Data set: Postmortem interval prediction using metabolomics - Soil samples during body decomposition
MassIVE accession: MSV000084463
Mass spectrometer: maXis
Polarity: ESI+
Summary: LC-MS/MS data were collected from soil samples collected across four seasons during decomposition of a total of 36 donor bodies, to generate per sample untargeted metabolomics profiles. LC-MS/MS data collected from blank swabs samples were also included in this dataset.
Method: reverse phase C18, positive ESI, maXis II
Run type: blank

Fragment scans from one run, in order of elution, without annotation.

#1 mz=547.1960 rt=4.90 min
> 337.1009 100
> 338.1098 16
> 233.0769 14
> 339.1110 8
> 115.9549 3
> 215.0588 3

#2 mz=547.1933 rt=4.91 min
> 337.1031 100
> 338.1113 27
> 233.0726 14
> 337.0202 9
> 234.0800 5
> 251.0547 4
> 337.0513 4
> 163.0797 4
> 204.0573 4

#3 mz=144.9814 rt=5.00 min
> 121.9673 100
> 105.0352 40
> 131.9559 32
> 123.9699 26
> 104.0120 21
> 103.9594 16
> 122.0014 7

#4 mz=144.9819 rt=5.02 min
> 144.9802 100
> 121.9575 39
> 131.9546 18
> 103.9608 18
> 120.0259 15
> 121.9307 13
> 103.9475 12

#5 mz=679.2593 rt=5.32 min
> 365.1378 100
> 337.1058 59
> 366.1365 22
> 338.1049 13
> 367.1415 7

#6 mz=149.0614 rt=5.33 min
> 149.0611 100
> 105.0338 30

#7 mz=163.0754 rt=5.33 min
> 163.0778 100
> 105.0336 29
> 104.9979 13

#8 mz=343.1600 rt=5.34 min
> 163.0782 100
> 164.0800 23
> 163.0509 21
> 105.0337 16
> 163.0161 3

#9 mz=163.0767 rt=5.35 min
> 163.0765 100
> 105.0306 33

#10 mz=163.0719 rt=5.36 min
> 163.0729 100
> 105.0354 6
> 132.6690 3

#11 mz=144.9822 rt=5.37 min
> 144.9806 100
> 121.9639 23
> 90.9370 20

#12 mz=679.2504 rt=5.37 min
> 365.1325 100
> 337.1009 44
> 366.1339 21
> 338.1048 10
> 367.1408 5

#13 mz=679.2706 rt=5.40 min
> 365.1371 100
> 337.1074 51
> 366.1436 18
> 338.1077 6
> 367.1460 6

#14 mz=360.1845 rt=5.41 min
> 163.0742 100
> 105.0117 16
> 358.3165 12
> 104.9920 11
> 139.1543 9
> 149.0508 8
> 105.0320 7
> 163.0411 7
> 164.0765 7
> 233.0830 6
> 300.0861 6
> 325.2066 6
> 162.8994 5
> 286.1223 5
> 283.1349 4

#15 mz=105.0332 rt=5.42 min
> 105.0331 100
> 85.0910 17

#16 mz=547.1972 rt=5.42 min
> 337.1034 100
> 338.1049 27
> 233.0772 16
> 339.1136 3

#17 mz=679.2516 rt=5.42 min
> 365.1334 100
> 337.1032 44
> 366.1379 16
> 338.1069 10
> 367.1437 4

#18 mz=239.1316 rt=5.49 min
> 163.0770 100
> 105.0277 25
> 164.0817 20
> 163.0481 17
> 117.0690 3

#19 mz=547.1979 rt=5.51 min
> 337.1058 100
> 338.1124 31
> 233.0766 14
> 390.9109 4
> 365.1484 4
> 252.1236 3

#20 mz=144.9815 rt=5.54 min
> 121.9643 100
> 144.9776 70
> 123.9606 21
> 132.9660 21
> 103.9521 12

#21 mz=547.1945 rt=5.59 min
> 337.1060 100
> 338.1101 12
> 233.0778 11

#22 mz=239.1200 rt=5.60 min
> 163.0740 100
> 111.1142 12
> 205.1157 11
> 178.9769 11
> 178.1134 10
> 181.1635 10
> 164.0873 9
> 215.0115 9
> 85.1092 9
> 105.0363 8
> 193.0794 7
> 239.1222 7

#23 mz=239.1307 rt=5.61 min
> 163.0749 100
> 105.0328 23
> 117.0885 14
> 181.0798 13
> 109.0638 12
> 95.0737 12
> 133.0832 11
> 164.0779 11
> 137.0648 10
> 118.0799 10

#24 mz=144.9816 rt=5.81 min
> 144.9795 100
> 121.9676 50
> 121.9483 12

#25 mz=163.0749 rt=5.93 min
> 105.0264 100
> 142.6186 21

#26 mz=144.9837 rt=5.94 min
> 121.9660 100
> 121.9263 16
> 123.9616 15
> 103.9530 13

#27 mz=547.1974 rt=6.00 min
> 337.1052 100
> 338.1035 19
> 233.0745 12
> 295.2039 3

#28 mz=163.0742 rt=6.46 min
> 163.0706 100
> 105.0322 32

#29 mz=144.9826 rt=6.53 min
> 121.9664 100
> 144.9853 92
> 135.9717 15
> 131.9521 9
> 123.8849 7

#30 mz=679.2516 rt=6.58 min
> 365.1339 100
> 337.1048 57
> 366.1408 18
> 338.1037 9
> 366.0881 5
